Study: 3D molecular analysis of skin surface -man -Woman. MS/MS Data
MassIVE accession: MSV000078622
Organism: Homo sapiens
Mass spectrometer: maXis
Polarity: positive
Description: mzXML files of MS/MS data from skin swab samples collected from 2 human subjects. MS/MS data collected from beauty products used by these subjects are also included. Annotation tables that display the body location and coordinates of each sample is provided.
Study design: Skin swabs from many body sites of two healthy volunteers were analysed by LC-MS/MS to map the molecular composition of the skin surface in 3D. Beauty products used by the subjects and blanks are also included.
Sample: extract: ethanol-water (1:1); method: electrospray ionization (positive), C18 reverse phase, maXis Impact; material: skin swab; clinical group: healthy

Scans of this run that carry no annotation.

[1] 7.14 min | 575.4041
x <- c(325.1925, 572.6592, 573.4909, 121.0955, 202.1425, 397.1900, 553.3187, 216.7707, 363.2243, 337.1966, 573.3051, 283.2536, 525.2145, 178.9322, 350.2031, 413.2720, 499.8432, 381.3106, 514.9834, 573.4147, 120.0355, 277.1708, 311.1946, 321.2533, 326.0730, 364.1163, 566.8089, 265.1615, 215.1474, 326.2009, 309.2175, 351.2468, 411.8086, 531.8173, 415.3017, 562.6182)
int <- c(100.0, 47.9, 47.0, 42.7, 42.7, 41.9, 40.2, 39.3, 39.3, 38.5, 38.5, 35.0, 35.0, 33.3, 33.3, 33.3, 33.3, 32.5, 31.6, 29.1, 28.2, 27.4, 27.4, 26.5, 26.5, 25.6, 25.6, 24.8, 23.9, 23.9, 23.1, 23.1, 23.1, 23.1, 22.2, 20.5)

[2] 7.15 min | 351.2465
x <- c(351.2508, 349.2785, 98.9777, 309.2283, 268.7063, 185.0921, 122.8410, 333.1994, 333.2811, 296.1868, 151.1009, 309.1339, 275.0302, 303.2237, 267.1570, 349.2060, 152.0934, 211.0220, 314.3278, 170.9666, 158.8283, 305.7974, 308.1408, 281.0338, 313.2976, 344.6941, 282.2330, 301.6834, 331.2984, 303.1856, 335.2408)
int <- c(100.0, 9.9, 9.3, 8.3, 7.3, 7.0, 6.7, 6.1, 6.0, 5.6, 5.4, 5.4, 5.3, 5.3, 5.1, 5.1, 4.7, 4.7, 4.7, 4.6, 4.4, 4.4, 4.3, 4.1, 4.1, 4.0, 3.6, 3.4, 3.1, 2.9, 2.9)

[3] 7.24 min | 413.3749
x <- c(413.3744, 341.3128, 292.1347, 410.7744, 283.2495, 139.0774, 301.2159, 374.2227, 398.2411, 389.3739, 370.3517, 395.3658, 117.0707, 146.1048, 397.3756, 411.4120, 343.2312, 377.3287, 233.2115, 284.9436, 308.0594, 310.9974, 371.1603, 411.2586, 95.0819, 119.0842, 348.4094, 231.1734, 255.9884, 304.1349, 329.2392, 255.2088, 411.2303, 177.1233, 397.2884, 396.3804)
int <- c(100.0, 49.1, 48.1, 45.4, 44.5, 42.6, 41.7, 41.7, 41.7, 39.8, 38.9, 38.9, 38.0, 35.2, 35.2, 35.2, 34.3, 34.3, 33.3, 33.3, 32.4, 32.4, 32.4, 32.4, 31.5, 31.5, 28.7, 27.8, 25.9, 25.9, 25.9, 25.0, 25.0, 24.1, 23.1, 18.5)

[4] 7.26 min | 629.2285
x <- c(629.2300, 317.1996, 195.0660, 261.1805, 165.1458, 297.1407, 297.1784, 563.3602, 442.3199, 451.2387, 492.9082, 175.1059, 441.2363, 450.3301, 626.3734, 183.0991, 495.3372, 309.2003, 360.1095, 365.1347, 361.2359, 533.4070, 133.0947, 305.2337, 365.2721, 611.4249, 366.1247, 367.2720, 435.3153, 171.0967, 373.2657, 561.3825, 591.0258, 626.4780, 149.0551, 291.1431)
int <- c(100.0, 33.2, 31.2, 27.9, 27.4, 24.5, 22.1, 21.6, 21.2, 21.2, 21.2, 20.7, 20.2, 20.2, 20.2, 19.7, 19.7, 19.2, 19.2, 19.2, 18.8, 18.8, 18.3, 18.3, 18.3, 18.3, 17.8, 17.8, 17.8, 16.8, 16.8, 16.8, 16.8, 16.8, 16.3, 16.3)

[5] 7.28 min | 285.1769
x <- c(285.1785, 168.1598, 137.1295, 233.2032, 97.0683, 141.1630, 283.2672, 150.1336, 153.8486, 224.2076, 205.1934, 167.1392, 245.8597, 129.0750, 257.2104, 206.1954, 267.2336, 167.1572, 238.7679)
int <- c(100.0, 25.7, 25.2, 24.3, 20.9, 19.9, 18.9, 17.5, 16.5, 16.0, 14.6, 13.1, 12.6, 11.7, 11.7, 10.2, 9.7, 9.2, 2.9)

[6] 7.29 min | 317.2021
x <- c(273.1882, 150.0580, 271.2048, 259.2542, 275.2151, 149.0576, 241.2099, 277.1038, 105.0421, 241.1017, 297.1682, 175.0691, 213.0392, 273.2112, 145.0894)
int <- c(100.0, 94.5, 90.8, 88.9, 85.2, 75.9, 75.9, 74.1, 66.7, 66.7, 66.7, 59.3, 59.3, 22.2, 11.1)

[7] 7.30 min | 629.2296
x <- c(629.2348, 261.1132, 236.8831, 285.1292, 321.2392, 133.1015, 431.2302, 422.2587, 428.3718, 215.0337, 337.1164, 247.2440, 348.7410, 419.3231, 429.9539, 609.7181, 105.0328, 242.7733, 522.6226, 393.2018, 409.3164, 209.1640, 237.1435, 277.1831, 495.2971, 626.3900, 381.2331, 591.3208, 263.1172, 624.1385, 361.2849, 461.3274, 377.2598, 507.1962, 281.1037, 427.2079)
int <- c(100.0, 13.2, 7.2, 7.1, 7.1, 6.8, 6.8, 6.5, 6.4, 6.3, 6.3, 6.1, 6.1, 6.1, 6.1, 6.0, 5.9, 5.9, 5.5, 5.2, 5.2, 5.1, 5.1, 5.1, 5.1, 5.1, 4.9, 4.9, 4.8, 4.8, 4.7, 4.7, 4.5, 4.5, 4.4, 4.4)

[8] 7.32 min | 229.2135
x <- c(229.2167, 139.1120, 122.1076, 94.0373, 210.1529, 101.0572, 82.9254, 104.0795, 185.1872, 163.1418, 209.1989, 187.1616, 227.1072, 189.9466, 127.0346)
int <- c(100.0, 28.0, 21.7, 17.7, 17.7, 17.3, 15.7, 15.7, 15.7, 14.6, 14.6, 10.2, 9.8, 9.4, 5.1)

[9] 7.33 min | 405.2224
x <- c(325.2701, 326.2750, 336.2860, 319.1955, 171.1335, 273.2643, 173.0055, 278.7201, 272.2321, 293.2053, 309.2432, 319.1671, 338.1301, 365.1320, 403.3279, 213.0714, 371.2887, 327.2945, 383.1093, 337.0915, 403.2796, 361.2630, 385.2746, 268.2045, 325.1796, 331.2301, 173.2150, 285.8865, 403.3593, 402.2648, 319.1208, 319.2239, 365.1929, 387.3244, 333.8252, 337.2894)
int <- c(100.0, 34.7, 27.8, 19.6, 17.5, 17.2, 16.6, 16.3, 13.3, 13.3, 12.7, 12.4, 12.4, 12.4, 12.1, 11.8, 11.5, 11.2, 11.2, 10.9, 10.9, 10.3, 10.3, 10.0, 10.0, 9.7, 9.4, 9.4, 9.4, 9.1, 8.2, 6.6, 6.3, 6.3, 6.0, 5.7)

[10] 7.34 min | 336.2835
x <- c(336.2881, 193.1225, 291.1933, 106.1180, 312.7424, 248.9218, 285.3282, 194.1252, 114.8786, 265.1266, 239.1683, 284.6999, 319.2667, 329.8660, 102.9759, 177.1295, 171.0945, 197.7695, 288.1560, 332.0095, 170.1559, 219.2193, 229.0551, 318.8970, 331.7375, 242.8174, 334.1563, 334.3710, 295.2162)
int <- c(100.0, 12.6, 4.2, 4.2, 4.0, 3.8, 3.8, 3.6, 3.5, 3.5, 3.5, 3.5, 3.5, 3.5, 3.4, 3.4, 3.3, 3.3, 3.3, 3.2, 3.1, 3.1, 2.9, 2.9, 2.9, 2.8, 2.8, 2.7, 2.5)

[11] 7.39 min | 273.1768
x <- c(273.1797, 230.2212, 212.2024, 229.2165, 118.1095, 209.1933, 232.2320, 153.1289, 255.1180, 123.1171, 228.8112)
int <- c(100.0, 47.7, 35.9, 32.5, 24.5, 20.7, 18.1, 17.3, 17.3, 13.5, 12.2)

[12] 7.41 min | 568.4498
x <- c(311.2913, 565.4702, 368.3533, 566.4695, 273.1854, 323.1693, 453.2842, 148.9899, 198.9974, 465.2142, 533.3531, 566.3869, 317.2038, 413.7388, 471.2394, 351.2143, 565.3758, 271.1201, 437.3743, 345.2974, 289.1705, 487.8362, 203.0526, 565.4136, 425.2138, 565.2338, 206.0701, 365.3528, 497.3426, 468.7023, 111.1337, 306.9895, 397.3381, 420.2377, 226.9454, 492.4101)
int <- c(100.0, 85.7, 79.1, 74.7, 50.5, 48.4, 48.4, 47.3, 47.3, 47.3, 47.3, 47.3, 46.2, 46.2, 45.1, 44.0, 44.0, 42.9, 41.8, 39.6, 38.5, 38.5, 37.4, 37.4, 36.3, 35.2, 34.1, 34.1, 33.0, 31.9, 30.8, 30.8, 30.8, 30.8, 29.7, 28.6)

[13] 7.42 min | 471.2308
x <- c(471.2353, 142.9309, 413.3109, 189.0622, 383.1886, 469.4044, 298.7363, 469.3173, 384.3271, 469.2847, 389.4046, 136.1507, 195.1254, 200.9626, 372.9870, 403.2832, 319.2286, 109.1038, 214.0757, 293.2983, 305.1623, 181.2357, 228.0147, 436.3522, 413.2786, 120.0864, 427.3561, 468.2298, 202.0730, 247.1984, 342.1950, 367.2510, 351.2900, 367.2815)
int <- c(100.0, 8.5, 7.0, 6.8, 6.6, 6.4, 6.0, 6.0, 5.9, 5.9, 5.7, 5.6, 5.6, 5.6, 5.6, 5.3, 5.2, 5.1, 5.1, 5.1, 5.1, 4.9, 4.9, 4.9, 4.6, 4.4, 4.4, 4.4, 4.2, 4.2, 4.0, 4.0, 3.8, 3.7)

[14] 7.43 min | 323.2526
x <- c(323.2547, 237.7982, 261.9287, 237.1142, 321.2411, 285.8875, 277.2244, 258.2310, 167.1786, 285.1678, 307.2660, 321.2802, 321.1625, 175.0330, 269.1320, 260.9375)
int <- c(100.0, 27.3, 26.3, 25.3, 24.2, 22.7, 22.2, 19.6, 17.5, 17.0, 15.5, 14.4, 12.9, 11.9, 6.2, 3.1)

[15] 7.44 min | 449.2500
x <- c(369.2981, 370.2957, 449.2512, 371.2990, 367.2085, 391.2602, 81.1158, 348.3820, 396.1850, 343.2742, 353.6998, 367.2390, 152.0866, 144.0895, 348.2223, 447.3073, 447.3717, 336.2741, 401.2961, 269.2524, 433.3011, 299.2315, 370.3288, 188.0807, 387.2430, 403.1363, 446.3198, 374.3062, 368.8542, 175.8738, 300.3205)
int <- c(100.0, 26.7, 15.2, 9.8, 8.0, 7.6, 7.5, 6.6, 6.5, 6.3, 6.2, 6.0, 5.9, 5.7, 5.7, 5.7, 5.7, 5.5, 5.5, 5.2, 5.2, 5.0, 4.9, 4.7, 4.6, 4.3, 4.2, 4.0, 3.7, 3.4, 3.4)

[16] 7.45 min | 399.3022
x <- c(399.3067, 397.4178, 303.9566, 396.3846, 266.3113, 158.0997, 324.1474, 352.3624, 397.2693, 187.0558, 386.2605, 377.2539, 353.3632, 381.3555, 288.1227, 285.2615, 98.0595, 121.0369, 172.1064, 320.8447, 363.7156, 276.2572, 334.3497, 397.3347, 383.3361, 104.0452, 301.7052, 389.0939, 261.9541, 379.1196, 342.4007)
int <- c(100.0, 20.5, 11.9, 10.3, 9.5, 9.1, 8.9, 8.9, 8.1, 7.9, 7.7, 7.5, 7.2, 7.0, 6.8, 6.7, 6.3, 6.3, 6.3, 6.3, 6.1, 6.0, 6.0, 5.8, 5.6, 5.4, 4.9, 4.9, 4.6, 2.8, 1.9)

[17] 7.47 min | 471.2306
x <- c(471.2348, 116.0591, 315.2288, 309.2114, 257.2491, 405.2604, 449.8159, 452.3861, 391.3539, 452.4200, 142.9414, 294.7615, 270.3111, 384.1230, 409.3013, 223.1473, 161.8808, 305.2135, 387.2187, 134.9984, 332.3976, 454.7599, 193.0645, 193.1613, 390.3387, 370.1888, 453.3603, 293.2803, 189.1629, 262.8435, 368.2880, 469.2539, 191.2160, 170.9982)
int <- c(100.0, 10.6, 10.6, 9.6, 9.1, 8.9, 8.7, 8.7, 8.5, 8.3, 7.9, 7.9, 7.7, 7.5, 7.5, 7.3, 7.1, 7.1, 7.1, 6.9, 6.9, 6.9, 6.3, 5.9, 5.7, 5.5, 5.5, 5.3, 5.1, 5.1, 5.1, 5.1, 4.9, 4.3)

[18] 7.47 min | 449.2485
x <- c(369.2957, 370.3070, 226.9603, 235.1529, 300.9066, 335.2450, 337.0952, 133.0605, 259.0239, 242.9259, 370.1888, 371.3024, 323.2193, 188.0258, 300.7547, 347.3048, 447.3098, 211.0889, 261.0235, 378.2707, 447.2629, 414.3137, 391.2279, 204.1544, 311.2307, 337.2780, 447.2350, 372.3019, 203.0241, 340.3554, 447.4593, 383.2029, 429.3320, 431.9217, 371.8643, 447.2451)
int <- c(100.0, 36.7, 20.5, 19.7, 18.5, 18.5, 18.5, 18.2, 17.8, 17.4, 16.6, 16.6, 15.8, 15.1, 14.7, 14.7, 14.7, 14.3, 13.9, 13.9, 13.5, 13.1, 12.7, 12.4, 12.4, 12.4, 12.4, 12.0, 10.8, 10.8, 10.8, 9.6, 9.6, 9.3, 8.9, 8.9)

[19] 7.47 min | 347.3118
x <- c(94.9796, 199.0029, 151.0956, 345.2504, 331.6831, 334.4146, 318.1864, 345.2049, 251.2257, 252.2552, 331.2446, 345.1605)
int <- c(100.0, 86.4, 84.7, 74.6, 62.7, 62.7, 61.0, 61.0, 59.3, 40.7, 37.3, 35.6)

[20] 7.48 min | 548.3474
x <- c(548.3478, 545.3475, 522.6647, 235.7913, 337.1062, 313.3128, 338.1265, 120.9273, 383.2107, 325.2119, 295.1820, 365.1283, 496.6724, 375.2148, 546.3492, 244.1839, 291.1266, 347.7835, 436.3425, 440.2218, 481.3210, 363.2747, 252.1193, 99.8611, 468.1766, 292.1430, 439.1200, 529.4072, 293.1474, 511.2922, 474.2990, 544.5812, 235.1224)
int <- c(100.0, 54.2, 42.0, 35.0, 31.2, 29.9, 29.9, 29.3, 29.3, 28.7, 28.0, 28.0, 28.0, 26.1, 25.5, 24.8, 24.2, 22.9, 21.7, 21.7, 21.7, 21.0, 20.4, 19.8, 19.8, 19.1, 17.2, 17.2, 15.3, 14.0, 13.4, 13.4, 12.7)

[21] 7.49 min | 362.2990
x <- c(362.3041, 148.9678, 360.2230, 243.8571, 249.1476, 270.9853, 158.9638, 360.3572, 327.3651, 360.3174, 277.2132, 319.2022, 276.1604, 360.2910, 151.1010, 244.2551, 355.7679, 165.0487, 267.7285, 268.7912, 358.7739)
int <- c(100.0, 8.7, 7.2, 7.1, 7.1, 7.1, 6.8, 6.8, 6.1, 6.1, 5.7, 5.4, 5.0, 4.9, 4.7, 4.6, 4.1, 3.6, 3.5, 2.7, 2.7)

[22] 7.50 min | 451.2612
x <- c(451.2612, 369.2958, 449.2646, 449.2360, 413.2726, 291.2825, 377.2102, 97.0742, 261.0038, 353.2571, 269.2516, 431.3546, 405.2478, 367.1844, 109.0638, 282.1294, 371.2997, 449.3553, 405.3159, 433.3245, 449.2933, 366.3154, 366.1402, 293.3140, 369.2431, 297.2026)
int <- c(100.0, 58.9, 48.9, 35.4, 32.6, 31.9, 31.9, 30.5, 29.8, 29.8, 27.0, 27.0, 26.2, 24.1, 22.7, 22.0, 21.3, 21.3, 20.6, 20.6, 20.6, 19.9, 19.2, 17.7, 17.7, 16.3)

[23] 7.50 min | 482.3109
x <- c(482.3099, 472.8430, 209.1296, 449.3510, 480.0374, 321.2502, 479.4489, 309.1375, 471.3121, 377.2411, 382.2718, 479.8237, 345.2377, 313.2842, 364.2460, 480.3152, 217.0789, 379.2153, 440.2588, 443.3630, 367.1768, 451.4927, 369.2928, 378.3243, 424.1918, 480.2740, 461.3321, 377.1599, 407.3099, 479.1874, 479.3228, 139.1108, 201.1141, 334.7200, 405.3159)
int <- c(100.0, 10.6, 9.2, 8.9, 8.5, 8.2, 8.0, 7.6, 7.6, 7.5, 7.5, 7.5, 7.3, 7.1, 6.9, 6.9, 6.8, 6.8, 6.8, 6.8, 6.6, 6.6, 6.4, 6.4, 6.4, 6.4, 6.2, 6.1, 6.1, 6.1, 6.1, 5.9, 5.9, 5.9, 5.9)

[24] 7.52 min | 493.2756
x <- c(413.3230, 414.3274, 491.3264, 211.0940, 419.3161, 222.1198, 490.7950, 139.1157, 349.2030, 413.2046, 405.7896, 413.3836, 455.3545, 491.2272, 397.3421, 219.1162, 335.2998, 415.3252, 217.1467, 407.2463, 425.2097, 439.3705, 200.1756, 370.1086, 161.1346, 369.1710, 446.2771, 455.4055, 261.9891, 237.2239, 413.3712, 322.7365, 386.8743, 417.2929, 251.1312, 428.2194)
int <- c(100.0, 37.2, 13.4, 8.9, 8.4, 6.7, 6.6, 6.1, 5.7, 5.7, 5.6, 5.6, 5.6, 5.6, 5.3, 5.2, 5.2, 5.2, 4.9, 4.9, 4.9, 4.9, 4.6, 4.6, 4.5, 4.5, 4.5, 4.5, 4.4, 4.3, 4.3, 4.1, 4.1, 4.1, 4.0, 3.9)

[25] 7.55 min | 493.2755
x <- c(413.3227, 414.3302, 415.3289, 473.4445, 118.0681, 409.0025, 312.3371, 256.2727, 240.1106, 402.9550, 385.4028, 453.2831, 323.3582, 474.4281, 149.0916, 255.2287, 215.1855, 223.0963, 460.8531, 286.9538, 353.2531, 491.2657, 428.2431, 461.2976, 281.9454, 447.3152, 491.3085, 344.2249, 401.3384, 294.1018, 491.4510, 411.9341, 335.2115, 490.4631, 415.1966, 414.8438)
int <- c(100.0, 25.2, 18.3, 15.2, 11.8, 11.6, 10.3, 10.0, 9.8, 9.8, 9.6, 9.4, 9.1, 8.9, 8.5, 8.5, 8.3, 8.0, 8.0, 7.8, 7.8, 7.6, 7.4, 7.4, 6.7, 6.7, 6.2, 6.0, 6.0, 5.4, 5.4, 4.7, 4.2, 4.2, 4.0, 3.3)

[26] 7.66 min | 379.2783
x <- c(250.0869, 204.0757, 232.0759, 362.2120, 377.2539, 293.1792, 205.0828, 177.0794, 184.0408, 311.1924, 203.0697, 358.1810, 233.0729, 297.2480, 194.0921, 215.2738, 141.9875, 335.2162, 323.2496, 377.0024, 233.1005, 377.2962, 376.2955, 226.9486, 316.6726, 251.0904, 377.1725, 252.0849, 340.0584, 321.3081, 248.7211, 249.9972, 257.7381)
int <- c(100.0, 72.7, 66.9, 53.7, 52.9, 47.1, 42.2, 41.3, 40.5, 36.4, 35.5, 35.5, 34.7, 33.9, 33.1, 33.1, 31.4, 29.8, 28.9, 28.9, 28.1, 28.1, 27.3, 26.4, 26.4, 25.6, 23.1, 22.3, 21.5, 19.0, 18.2, 14.9, 12.4)

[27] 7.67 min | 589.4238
x <- c(589.4291, 298.3161, 109.1390, 587.6309, 167.9615, 458.3285, 557.5098, 173.0607, 297.9175, 226.1307, 277.1443, 203.0187, 411.3595, 481.2080, 587.3696, 110.1059, 521.3329, 372.7826, 431.3681, 217.1498, 248.2254, 451.6715, 333.2077, 141.0853, 166.7899, 262.2568, 459.1854, 513.0901, 528.9042, 541.6642, 345.2275, 551.3190, 283.2613, 333.2731, 522.3741, 569.8812)
int <- c(100.0, 4.0, 3.3, 3.1, 3.1, 3.1, 3.1, 3.0, 3.0, 3.0, 2.9, 2.8, 2.8, 2.8, 2.7, 2.7, 2.6, 2.6, 2.6, 2.5, 2.5, 2.5, 2.4, 2.3, 2.3, 2.3, 2.3, 2.3, 2.3, 2.3, 2.2, 2.2, 2.1, 2.1, 2.1, 2.1)

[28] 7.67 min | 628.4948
x <- c(628.4995, 546.4062, 545.4095, 508.1652, 606.6867, 105.8620, 467.2947, 176.0612, 559.2924, 568.4329, 251.7595, 267.1628, 271.1203, 285.2680, 416.2652, 415.2709, 241.1210, 343.1227, 447.7714, 394.0048, 385.2047, 125.1463, 269.1706, 353.2093, 548.4159, 289.1640, 611.3875, 384.1859, 407.2547, 439.3627, 612.4573, 283.1608, 321.2302, 561.4597, 595.3954, 621.4585)
int <- c(100.0, 83.5, 40.6, 34.6, 34.6, 30.2, 29.1, 28.6, 28.6, 28.6, 27.5, 27.5, 27.5, 26.4, 25.3, 24.7, 24.2, 24.2, 24.2, 23.6, 23.1, 22.5, 22.5, 22.5, 22.5, 22.0, 22.0, 21.4, 21.4, 21.4, 21.4, 20.9, 20.9, 20.9, 20.9, 20.9)

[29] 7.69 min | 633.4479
x <- c(633.4517, 270.2722, 631.4294, 225.1642, 284.2795, 571.8336, 539.6583, 631.4844, 444.3480, 352.1502, 630.4026, 631.9230, 471.8605, 569.3423, 597.4105, 254.2533, 448.3385, 160.1201, 384.1906, 595.4370, 613.4374, 113.1356, 175.1505, 270.3203, 350.1995, 417.2754, 566.0322, 129.0862, 452.2453, 355.1859, 491.1464, 183.1125, 307.0375, 435.2486, 177.9592, 271.8441)
int <- c(100.0, 6.9, 6.9, 6.0, 6.0, 6.0, 5.6, 5.3, 5.2, 5.1, 5.0, 5.0, 4.8, 4.8, 4.8, 4.7, 4.7, 4.5, 4.5, 4.4, 4.4, 4.3, 4.3, 4.3, 4.3, 4.2, 4.2, 4.1, 4.1, 4.0, 3.9, 3.8, 3.7, 3.7, 3.6, 3.6)

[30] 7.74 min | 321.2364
x <- c(321.2408, 277.2133, 319.1847, 150.8394, 300.1749, 279.0523, 245.2224, 105.0850, 134.9937, 246.2377, 263.2274, 193.1529, 319.2291, 267.2990, 176.0239, 194.8718)
int <- c(100.0, 13.5, 13.5, 13.2, 12.9, 12.0, 11.4, 11.1, 10.6, 10.0, 10.0, 9.4, 8.5, 5.9, 3.8, 3.5)
